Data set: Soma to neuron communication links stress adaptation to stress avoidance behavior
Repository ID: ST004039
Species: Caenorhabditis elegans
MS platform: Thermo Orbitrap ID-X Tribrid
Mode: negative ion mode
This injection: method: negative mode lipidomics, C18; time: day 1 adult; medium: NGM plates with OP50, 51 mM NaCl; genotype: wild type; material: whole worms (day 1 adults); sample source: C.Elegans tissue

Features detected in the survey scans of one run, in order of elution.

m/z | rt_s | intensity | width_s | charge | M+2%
435.1139 | 38 | 8.8e4 | 6 | - | -
473.2828 | 39 | 2.9e5 | 8 | 1 | -
433.1168 | 39 | 2.8e5 | 6 | - | -
282.0843 | 39 | 2.1e5 | 10 | - | -
293.1795 | 39 | 1.7e5 | 6 | - | -
436.2466 | 39 | 1.4e5 | 6 | - | -
314.0800 | 39 | 1.4e5 | 6 | - | -
460.1358 | 39 | 1.4e5 | 6 | - | -
332.0588 | 39 | 9.0e4 | 7 | - | -
375.1304 | 39 | 6.2e4 | 12 | - | -
313.1403 | 39 | 5.0e4 | 7 | - | -
267.0733 | 39 | 4.8e4 | 7 | - | -
478.1547 | 39 | 4.6e4 | 13 | - | -
274.0389 | 41 | 2.4e5 | 7 | - | -
313.0992 | 41 | 1.7e5 | 9 | - | -
369.1253 | 41 | 9.2e4 | 9 | - | -
315.0961 | 41 | 5.3e4 | 6 | - | -
449.1733 | 42 | 3.4e5 | 9 | - | -
397.1564 | 42 | 3.3e5 | 8 | - | -
451.1703 | 42 | 1.2e5 | 9 | - | -
396.1439 | 42 | 6.2e4 | 9 | - | -
409.1633 | 42 | 6.0e4 | 13 | - | -
465.1898 | 42 | 4.8e4 | 12 | - | -
296.0821 | 44 | 3.5e5 | 9 | - | -
356.1030 | 44 | 2.3e5 | 12 | - | -
379.1533 | 44 | 5.4e4 | 8 | - | -
333.1488 | 46 | 3.4e5 | 6 | - | -
338.1243 | 46 | 1.9e5 | 8 | - | -
303.0848 | 46 | 1.8e5 | 6 | - | -
278.1032 | 46 | 1.6e5 | 6 | - | -
256.1552 | 46 | 1.4e5 | 9 | - | -
351.2033 | 47 | 3.4e5 | 8 | - | -
297.1342 | 47 | 2.2e5 | 11 | - | -
346.1953 | 47 | 1.9e5 | 6 | - | -
414.2130 | 47 | 1.8e5 | 8 | - | -
477.1511 | 47 | 1.7e5 | 13 | - | -
314.2335 | 47 | 1.4e5 | 11 | - | -
347.1641 | 47 | 1.3e5 | 8 | - | -
282.1710 | 47 | 9.1e4 | 8 | - | -
307.0105 | 47 | 7.1e4 | 11 | - | -
292.1765 | 47 | 5.8e4 | 9 | - | -
270.1709 | 47 | 5.3e4 | 12 | - | -
489.3073 | 47 | 4.9e4 | 8 | - | -
255.1599 | 49 | 1.8e5 | 20 | - | -
263.1286 | 49 | 1.2e5 | 15 | - | -
602.3920 | 49 | 1.0e5 | 11 | - | -
568.4075 | 49 | 8.8e4 | 6 | - | -
451.2109 | 49 | 7.9e4 | 6 | - | -
340.2126 | 49 | 6.5e4 | 11 | - | -
669.4557 | 49 | 6.2e4 | 6 | - | -
397.1401 | 49 | 6.0e4 | 6 | - | -
636.3762 | 49 | 5.3e4 | 11 | - | -
271.1913 | 50 | 4.3e5 | 8 | 1 | -
397.1565 | 50 | 3.8e5 | 8 | 1 | 46
331.2124 | 50 | 2.8e5 | 9 | 1 | -
256.1916 | 50 | 2.7e5 | 12 | 1 | -
274.0389 | 50 | 1.9e5 | 6 | - | -
673.4292 | 50 | 1.3e5 | 9 | 1 | -
639.4448 | 50 | 1.2e5 | 9 | - | -
625.4288 | 50 | 1.1e5 | 6 | - | -
279.1235 | 50 | 1.1e5 | 12 | - | -
616.4074 | 50 | 9.8e4 | 9 | - | -
521.1625 | 50 | 9.5e4 | 6 | - | -
421.2003 | 50 | 9.0e4 | 6 | - | -
659.4134 | 50 | 8.8e4 | 8 | - | -
353.0133 | 50 | 8.2e4 | 6 | - | -
274.1811 | 50 | 7.1e4 | 9 | - | -
302.9848 | 50 | 6.2e4 | 11 | - | -
253.1443 | 52 | 3.2e5 | 18 | 1 | -
267.1600 | 52 | 1.2e5 | 20 | - | -
259.0872 | 52 | 1.1e5 | 8 | - | -
281.1394 | 52 | 9.0e4 | 50 | - | -
543.1979 | 52 | 7.1e4 | 6 | - | -
339.1809 | 52 | 6.7e4 | 36 | - | -
261.1130 | 52 | 6.2e4 | 21 | - | -
309.1340 | 52 | 5.1e4 | 25 | - | -
283.0285 | 52 | 4.8e4 | 15 | - | -
288.1968 | 52 | 4.7e4 | 6 | - | -
269.1756 | 53 | 1.6e5 | 32 | - | -
251.0774 | 53 | 1.6e5 | 8 | - | -
257.1756 | 53 | 1.3e5 | 29 | - | -
329.1967 | 53 | 1.1e5 | 29 | - | -
420.1660 | 53 | 6.2e4 | 6 | - | -
290.1396 | 53 | 5.8e4 | 8 | - | -
279.1600 | 53 | 5.5e4 | 23 | - | -
826.5426 | 55 | 1.7e5 | 11 | 1 | -
305.1181 | 55 | 8.2e4 | 23 | - | -
383.2070 | 55 | 7.8e4 | 21 | - | -
401.2540 | 55 | 7.2e4 | 37 | - | -
317.0004 | 55 | 6.7e4 | 9 | - | -
251.1287 | 55 | 6.4e4 | 29 | - | -
302.0225 | 55 | 6.3e4 | 12 | - | -
295.1549 | 55 | 6.1e4 | 44 | - | -
323.1861 | 55 | 5.8e4 | 37 | - | -
626.4131 | 55 | 5.3e4 | 9 | - | -
285.0286 | 55 | 5.2e4 | 11 | - | -
341.1233 | 55 | 5.1e4 | 11 | - | -
311.0806 | 56 | 1.3e5 | 9 | - | -
347.0571 | 56 | 1.2e5 | 9 | - | -
359.2434 | 56 | 1.0e5 | 27 | - | -
297.1705 | 56 | 9.0e4 | 34 | - | -
316.2127 | 56 | 7.1e4 | 14 | - | -
427.2697 | 56 | 6.6e4 | 9 | - | -
349.0540 | 56 | 6.6e4 | 6 | - | -
360.9896 | 56 | 6.5e4 | 15 | - | -
339.2173 | 56 | 6.3e4 | 21 | - | -
250.1561 | 56 | 5.1e4 | 6 | - | -
358.9927 | 58 | 3.5e5 | 21 | - | -
373.2227 | 58 | 1.0e5 | 30 | - | -
281.1757 | 58 | 9.2e4 | 30 | - | -
282.2073 | 58 | 5.9e4 | 14 | - | -
309.1705 | 59 | 3.1e5 | 17 | 1 | -
377.0033 | 59 | 2.7e5 | 11 | 1 | -
465.2346 | 59 | 2.3e5 | 11 | 1 | -
297.0470 | 59 | 1.1e5 | 11 | - | -
455.0481 | 59 | 6.8e4 | 8 | - | -
439.9988 | 59 | 6.4e4 | 11 | - | -
445.1866 | 59 | 6.4e4 | 9 | - | -
318.2284 | 59 | 5.9e4 | 12 | - | -
367.1757 | 59 | 4.5e4 | 11 | - | -
374.0436 | 61 | 4.1e5 | 14 | - | -
375.0416 | 61 | 3.1e5 | 12 | 1 | -
351.2173 | 61 | 8.2e4 | 21 | - | -
295.1913 | 61 | 6.2e4 | 29 | - | -
316.1481 | 61 | 6.2e4 | 17 | - | -
403.1605 | 61 | 5.3e4 | 15 | - | -
448.2465 | 61 | 4.8e4 | 8 | - | -
317.1393 | 62 | 4.6e5 | 8 | 1 | -
277.1443 | 62 | 1.3e5 | 18 | - | -
387.2384 | 62 | 6.2e4 | 15 | - | -
288.0305 | 62 | 5.7e4 | 14 | - | -
299.1861 | 64 | 1.7e5 | 32 | - | -
344.2439 | 64 | 1.5e5 | 8 | - | -
251.1650 | 64 | 1.4e5 | 21 | - | -
543.2234 | 64 | 1.2e5 | 6 | - | -
273.1706 | 64 | 8.8e4 | 29 | - | -
355.2486 | 64 | 7.6e4 | 20 | - | -
429.1761 | 64 | 7.5e4 | 20 | - | -
273.2070 | 64 | 5.6e4 | 12 | - | -
429.2855 | 64 | 5.3e4 | 17 | - | -
466.1925 | 64 | 5.3e4 | 14 | - | -
547.2393 | 64 | 4.5e4 | 12 | - | -
437.2399 | 65 | 2.9e5 | 11 | 1 | -
498.2625 | 65 | 1.9e5 | 12 | 1 | -
297.1065 | 65 | 1.9e5 | 9 | - | -
473.2829 | 65 | 1.8e5 | 24 | - | -
445.0658 | 65 | 1.5e5 | 17 | - | -
419.1919 | 65 | 1.4e5 | 26 | - | -
534.2277 | 65 | 1.3e5 | 9 | - | -
395.1917 | 65 | 1.3e5 | 17 | - | -
640.3996 | 65 | 1.2e5 | 5 | - | -
385.2590 | 65 | 1.0e5 | 29 | - | -
544.2249 | 65 | 8.9e4 | 12 | - | -
401.2905 | 65 | 8.4e4 | 20 | - | -
376.1874 | 65 | 8.3e4 | 8 | - | -
435.2598 | 65 | 7.5e4 | 17 | - | -
383.2435 | 65 | 7.4e4 | 27 | - | -
289.0928 | 65 | 7.0e4 | 35 | - | -
559.2759 | 65 | 6.3e4 | 15 | - | -
543.3172 | 65 | 5.9e4 | 14 | - | -
369.2278 | 65 | 5.8e4 | 34 | - | -
307.1912 | 65 | 5.5e4 | 32 | - | -
462.2422 | 65 | 5.3e4 | 11 | - | -
257.1077 | 65 | 5.0e4 | 9 | - | -
375.0485 | 65 | 4.9e4 | 9 | - | -
551.3071 | 65 | 4.6e4 | 18 | - | -
422.2308 | 67 | 3.7e5 | 9 | - | -
287.1862 | 67 | 3.1e5 | 12 | - | -
294.0691 | 67 | 2.4e5 | 18 | - | -
416.0214 | 67 | 2.2e5 | 12 | - | -
463.2182 | 67 | 1.3e5 | 18 | - | -
325.2018 | 67 | 1.3e5 | 14 | - | -
347.2071 | 67 | 1.2e5 | 32 | - | -
427.0552 | 67 | 1.1e5 | 15 | - | -
476.1920 | 67 | 1.0e5 | 15 | - | -
521.2601 | 67 | 1.0e5 | 23 | - | -
355.2121 | 67 | 9.5e4 | 34 | - | -
353.0910 | 67 | 9.3e4 | 8 | - | -
369.1914 | 67 | 9.2e4 | 38 | - | -
317.8280 | 67 | 9.1e4 | 17 | - | -
339.2536 | 67 | 8.9e4 | 18 | - | -
397.2591 | 67 | 8.8e4 | 17 | - | -
355.2849 | 67 | 8.4e4 | 30 | - | -
477.3063 | 67 | 8.2e4 | 14 | - | -
309.2069 | 67 | 8.0e4 | 27 | - | -
487.2182 | 67 | 7.8e4 | 26 | - | -
458.1874 | 67 | 7.5e4 | 15 | - | -
438.1976 | 67 | 7.2e4 | 20 | - | -
374.1898 | 67 | 7.2e4 | 20 | - | -
316.9787 | 67 | 6.8e4 | 29 | - | -
494.2236 | 67 | 6.6e4 | 20 | - | -
528.2297 | 67 | 6.5e4 | 11 | - | -
498.2186 | 67 | 6.0e4 | 17 | - | -
469.3533 | 67 | 5.6e4 | 14 | - | -
395.2432 | 67 | 5.1e4 | 26 | - | -
561.3273 | 67 | 4.9e4 | 12 | - | -
300.1169 | 67 | 4.9e4 | 12 | - | -
473.2002 | 68 | 2.4e5 | 6 | 1 | -
474.2619 | 68 | 1.9e5 | 8 | - | -
429.2125 | 68 | 1.5e5 | 24 | - | -
449.2387 | 68 | 1.3e5 | 17 | - | -
421.2075 | 68 | 1.3e5 | 15 | - | -
311.1862 | 68 | 1.2e5 | 26 | - | -
297.2069 | 68 | 1.2e5 | 41 | - | -
261.1142 | 68 | 1.1e5 | 9 | - | -
509.2599 | 68 | 1.0e5 | 17 | - | -
475.2904 | 68 | 9.3e4 | 17 | - | -
441.2852 | 68 | 9.2e4 | 12 | - | -
427.3061 | 68 | 8.9e4 | 17 | - | -
369.2642 | 68 | 8.9e4 | 20 | - | -
503.2493 | 68 | 8.7e4 | 26 | - | -
501.2337 | 68 | 7.9e4 | 21 | - | -
349.1499 | 68 | 7.5e4 | 26 | - | -
470.1873 | 68 | 7.2e4 | 46 | - | -
367.2486 | 68 | 6.3e4 | 34 | - | -
443.3009 | 68 | 5.5e4 | 26 | - | -
391.0190 | 68 | 5.4e4 | 17 | - | -
310.2021 | 68 | 5.4e4 | 8 | - | -
353.1965 | 68 | 5.3e4 | 37 | - | -
291.1963 | 68 | 5.3e4 | 12 | - | -
397.3317 | 68 | 5.2e4 | 12 | - | -
428.2073 | 68 | 5.1e4 | 14 | - | -
333.1553 | 70 | 4.3e5 | 23 | 1 | -
335.2226 | 70 | 4.0e5 | 12 | 1 | -
459.2230 | 70 | 3.5e5 | 9 | 1 | -
368.0881 | 70 | 3.4e5 | 27 | 1 | -
329.1604 | 70 | 2.9e5 | 27 | - | -
375.1656 | 70 | 2.8e5 | 979 | - | -
321.1705 | 70 | 2.8e5 | 12 | - | -
285.2070 | 70 | 2.7e5 | 26 | 1 | -
375.2019 | 70 | 2.4e5 | 23 | 1 | -
407.1917 | 70 | 2.3e5 | 15 | - | -
261.1494 | 70 | 2.2e5 | 11 | - | -
325.2381 | 70 | 2.1e5 | 14 | - | -
283.1913 | 70 | 2.0e5 | 32 | - | -
303.1447 | 70 | 1.9e5 | 20 | - | -
445.2075 | 70 | 1.7e5 | 23 | - | -
473.2469 | 70 | 1.6e5 | 8 | - | -
462.1978 | 70 | 1.5e5 | 9 | - | -
473.1889 | 70 | 1.5e5 | 14 | - | -
327.2175 | 70 | 1.5e5 | 18 | - | -
399.2384 | 70 | 1.2e5 | 30 | - | -
263.1650 | 70 | 1.2e5 | 17 | - | -
413.1813 | 70 | 1.2e5 | 23 | - | -
461.2751 | 70 | 1.2e5 | 14 | - | -
491.2856 | 70 | 1.1e5 | 11 | - | -
357.2278 | 70 | 1.1e5 | 34 | - | -
399.2747 | 70 | 1.1e5 | 27 | - | -
473.2525 | 70 | 1.1e5 | 15 | - | -
451.0219 | 70 | 1.1e5 | 15 | - | -
510.9887 | 70 | 1.0e5 | 21 | 1 | -
547.2758 | 70 | 1.0e5 | 17 | - | -
371.2435 | 70 | 9.8e4 | 29 | - | -
471.2229 | 70 | 9.8e4 | 18 | - | -
393.2125 | 70 | 9.5e4 | 17 | - | -
311.1684 | 70 | 9.2e4 | 12 | - | -
429.1916 | 70 | 9.0e4 | 11 | - | -
397.1863 | 70 | 8.8e4 | 21 | - | -
391.2337 | 70 | 8.8e4 | 9 | - | -
413.2540 | 70 | 8.6e4 | 24 | - | -
451.2181 | 70 | 8.6e4 | 17 | - | -
289.2018 | 70 | 8.3e4 | 11 | - | -
387.2749 | 70 | 8.2e4 | 24 | - | -
437.2024 | 70 | 8.2e4 | 15 | - | -
359.1343 | 70 | 8.0e4 | 18 | - | -
577.2859 | 70 | 7.7e4 | 15 | - | -
436.1820 | 70 | 7.7e4 | 21 | - | -
559.3122 | 70 | 7.6e4 | 23 | - | -
532.2246 | 70 | 7.5e4 | 9 | - | -
469.3170 | 70 | 7.4e4 | 12 | - | -
323.2225 | 70 | 7.1e4 | 27 | - | -
575.3069 | 70 | 7.0e4 | 15 | - | -
413.3266 | 70 | 6.9e4 | 15 | - | -
425.2904 | 70 | 6.8e4 | 15 | - | -
403.2696 | 70 | 6.7e4 | 27 | - | -
451.2549 | 70 | 6.7e4 | 12 | - | -
455.2643 | 70 | 6.7e4 | 24 | - | -
507.2809 | 70 | 6.6e4 | 21 | - | -
367.2849 | 70 | 6.5e4 | 29 | - | -
447.1866 | 70 | 6.3e4 | 35 | - | -
483.3323 | 70 | 6.3e4 | 18 | - | -
385.2955 | 70 | 6.2e4 | 26 | - | -
497.3483 | 70 | 5.9e4 | 9 | - | -
393.1761 | 70 | 5.9e4 | 18 | - | -
287.2226 | 70 | 5.7e4 | 29 | - | -
512.2344 | 70 | 5.7e4 | 20 | - | -
418.2158 | 70 | 5.6e4 | 27 | - | -
315.2175 | 70 | 5.6e4 | 73 | - | -
393.9625 | 70 | 5.5e4 | 17 | - | -
392.1558 | 70 | 5.4e4 | 12 | - | -
441.2126 | 70 | 5.3e4 | 52 | - | -
439.3059 | 70 | 5.2e4 | 23 | - | -
565.2861 | 70 | 5.2e4 | 69 | - | -
495.2446 | 70 | 5.1e4 | 12 | - | -
345.1550 | 71 | 3.5e5 | 21 | 1 | -
257.1028 | 71 | 3.5e5 | 30 | 1 | -
489.2125 | 71 | 3.2e5 | 12 | 1 | 17
887.4209 | 71 | 3.0e5 | 9 | 1 | -
450.2620 | 71 | 2.8e5 | 11 | - | -
535.2325 | 71 | 2.6e5 | 11 | 1 | -
391.1969 | 71 | 2.5e5 | 21 | - | -
293.0865 | 71 | 2.1e5 | 8 | - | -
299.0059 | 71 | 1.9e5 | 26 | - | -
311.2226 | 71 | 1.7e5 | 24 | - | -
285.1705 | 71 | 1.6e5 | 32 | - | -
361.1500 | 71 | 1.6e5 | 18 | - | -
481.2282 | 71 | 1.5e5 | 14 | - | -
477.2701 | 71 | 1.5e5 | 8 | - | -
379.1969 | 71 | 1.5e5 | 15 | - | -
321.1553 | 71 | 1.5e5 | 15 | - | -
427.2333 | 71 | 1.5e5 | 14 | - | -
433.2440 | 71 | 1.5e5 | 14 | - | -
489.2697 | 71 | 1.4e5 | 14 | 1 | -
343.2122 | 71 | 1.4e5 | 24 | - | -
505.2650 | 71 | 1.4e5 | 17 | - | -
535.3118 | 71 | 1.3e5 | 9 | - | -
493.2651 | 71 | 1.3e5 | 15 | - | -
260.1217 | 71 | 1.3e5 | 14 | - | -
363.1657 | 71 | 1.3e5 | 21 | - | -
333.1918 | 71 | 1.2e5 | 40 | - | -
299.2225 | 71 | 1.2e5 | 20 | - | -
453.2339 | 71 | 1.2e5 | 14 | - | -
555.2653 | 71 | 1.1e5 | 8 | - | -
533.2597 | 71 | 1.1e5 | 17 | - | -
501.3064 | 71 | 1.1e5 | 6 | - | -
527.2705 | 71 | 1.1e5 | 12 | - | -
333.2281 | 71 | 1.1e5 | 8 | - | -
333.2070 | 71 | 1.1e5 | 14 | - | -
417.2490 | 71 | 1.1e5 | 18 | - | -
493.2284 | 71 | 1.0e5 | 14 | - | -
421.2438 | 71 | 1.0e5 | 6 | - | -
443.2282 | 71 | 1.0e5 | 14 | - | -
515.2492 | 71 | 9.8e4 | 15 | - | -
309.1014 | 71 | 9.4e4 | 11 | - | -
454.1925 | 71 | 9.3e4 | 15 | - | -
463.2548 | 71 | 9.2e4 | 29 | - | -
313.2019 | 71 | 9.1e4 | 32 | - | -
539.2705 | 71 | 9.0e4 | 20 | - | -
397.2226 | 71 | 9.0e4 | 21 | - | -
315.2539 | 71 | 8.9e4 | 17 | - | -
457.2072 | 71 | 8.9e4 | 23 | - | -
547.3119 | 71 | 8.5e4 | 24 | - | -
355.1394 | 71 | 8.4e4 | 26 | - | -
325.1288 | 71 | 8.2e4 | 17 | - | -
469.2283 | 71 | 7.8e4 | 21 | - | -
573.2914 | 71 | 7.7e4 | 18 | - | -
316.1480 | 71 | 7.5e4 | 11 | - | -
487.2909 | 71 | 7.5e4 | 9 | - | -
531.2808 | 71 | 7.2e4 | 18 | - | -
409.2075 | 71 | 7.1e4 | 12 | - | -
537.2550 | 71 | 7.0e4 | 20 | - | -
357.2642 | 71 | 7.0e4 | 17 | - | -
591.3016 | 71 | 6.8e4 | 8 | - | -
447.2596 | 71 | 6.8e4 | 20 | - | -
290.1324 | 71 | 6.7e4 | 23 | - | -
529.2652 | 71 | 6.5e4 | 29 | - | -
605.3173 | 71 | 6.4e4 | 18 | - | -
505.2289 | 71 | 5.7e4 | 34 | - | -
404.2003 | 71 | 5.6e4 | 12 | - | -
563.3068 | 71 | 5.6e4 | 26 | - | -
531.3171 | 71 | 5.4e4 | 17 | - | -
388.2053 | 71 | 5.2e4 | 65 | - | -
450.1976 | 71 | 5.2e4 | 43 | - | -
545.2965 | 71 | 5.1e4 | 27 | - | -
603.3383 | 71 | 5.0e4 | 14 | - | -
545.3328 | 71 | 4.8e4 | 12 | - | -
473.1953 | 73 | 3.6e5 | 12 | 1 | -
448.2465 | 73 | 3.5e5 | 6 | 1 | -
309.1192 | 73 | 3.2e5 | 9 | - | -
448.1738 | 73 | 3.1e5 | 14 | - | -
291.0908 | 73 | 1.7e5 | 9 | - | -
317.9765 | 73 | 1.6e5 | 23 | - | -
489.2336 | 73 | 1.6e5 | 15 | - | -
660.3146 | 73 | 1.5e5 | 8 | - | -
329.2331 | 73 | 1.5e5 | 14 | - | -
413.2175 | 73 | 1.5e5 | 11 | - | -
371.0471 | 73 | 1.4e5 | 12 | - | -
549.2908 | 73 | 1.3e5 | 14 | - | -
337.2381 | 73 | 1.3e5 | 14 | - | -
405.2125 | 73 | 1.2e5 | 18 | - | -
431.1836 | 73 | 1.2e5 | 12 | - | -
253.1807 | 73 | 1.1e5 | 20 | - | -
447.0833 | 73 | 1.1e5 | 6 | - | -
369.1549 | 73 | 9.8e4 | 24 | - | -
377.2177 | 73 | 9.1e4 | 23 | - | -
519.2441 | 73 | 8.3e4 | 15 | - | -
431.2647 | 73 | 7.3e4 | 26 | - | -
297.0976 | 73 | 7.3e4 | 9 | - | -
507.2443 | 73 | 7.2e4 | 11 | - | -
473.2739 | 73 | 7.2e4 | 26 | - | -
489.3063 | 73 | 7.0e4 | 14 | - | -
274.1375 | 73 | 7.0e4 | 26 | - | -
421.2261 | 73 | 6.7e4 | 27 | - | -
589.3232 | 73 | 6.4e4 | 17 | - | -
476.2780 | 73 | 6.3e4 | 11 | - | -
455.3007 | 73 | 6.1e4 | 27 | - | -
579.3021 | 73 | 5.6e4 | 15 | - | -
602.3556 | 73 | 5.6e4 | 17 | - | -
399.9792 | 73 | 5.2e4 | 37 | - | -
421.1547 | 74 | 2.1e5 | 14 | - | -
